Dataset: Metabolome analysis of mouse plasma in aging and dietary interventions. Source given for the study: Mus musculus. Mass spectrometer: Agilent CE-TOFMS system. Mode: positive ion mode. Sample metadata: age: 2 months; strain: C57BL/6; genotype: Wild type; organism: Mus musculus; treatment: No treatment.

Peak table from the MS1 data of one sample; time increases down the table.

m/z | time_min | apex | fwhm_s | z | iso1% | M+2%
129.033 | 29.35 | 6.5e3 | 9 | - | - | -
385.291 | 29.35 | 3.0e3 | 66 | - | - | -
93.049 | 29.36 | 3.3e3 | 21 | - | - | -
267.228 | 29.36 | 2.2e3 | 3 | - | - | -
297.239 | 29.37 | 2.8e3 | 20 | - | - | -
97.216 | 29.38 | 2.5e3 | 5 | - | - | -
164.985 | 29.38 | 2.2e3 | 19 | - | - | -
116.996 | 29.39 | 5.4e3 | 9 | - | - | -
69.000 | 29.40 | 5.2e3 | 5 | - | - | -
182.033 | 29.41 | 3.1e3 | 40 | - | - | -
66.484 | 29.43 | 5.4e3 | 7 | - | - | -
101.009 | 29.43 | 2.3e3 | 28 | - | - | -
68.018 | 29.44 | 4.0e3 | 5 | - | - | -
297.245 | 29.45 | 2.3e3 | 7 | - | - | -
93.053 | 29.46 | 3.6e3 | 20 | - | - | -
68.072 | 29.47 | 2.6e3 | 5 | - | - | -
68.022 | 29.48 | 4.3e3 | 24 | - | - | -
66.747 | 29.49 | 3.9e3 | 5 | - | - | -
129.029 | 29.50 | 7.2e3 | 9 | - | - | -
66.295 | 29.55 | 7.4e3 | 6 | - | - | -
153.031 | 29.55 | 7.3e3 | 27 | - | - | -
67.025 | 29.55 | 3.2e3 | 11 | - | - | -
164.985 | 29.56 | 2.2e3 | 10 | - | - | -
66.319 | 29.57 | 6.9e3 | 5 | - | - | -
66.024 | 29.58 | 8.9e3 | 7 | - | - | -
107.069 | 29.58 | 3.6e3 | 5 | - | - | -
116.986 | 29.60 | 5.9e3 | 9 | - | - | -
162.990 | 29.60 | 4.6e3 | 26 | - | - | -
84.962 | 29.60 | 3.1e3 | 48 | - | - | -
83.149 | 29.60 | 2.6e3 | 27 | - | - | -
101.013 | 29.60 | 2.6e3 | 9 | - | - | -
135.027 | 29.61 | 3.4e3 | 16 | - | - | -
67.375 | 29.61 | 2.4e3 | 8 | - | - | -
69.000 | 29.63 | 4.9e3 | 5 | - | - | -
165.015 | 29.63 | 2.3e3 | 10 | - | - | -
66.756 | 29.64 | 3.8e3 | 5 | - | - | -
66.663 | 29.66 | 4.3e3 | 8 | - | - | -
457.353 | 29.66 | 3.1e3 | 246 | - | - | -
297.239 | 29.69 | 2.8e3 | 16 | - | - | -
311.254 | 29.70 | 5.0e3 | 228 | - | - | -
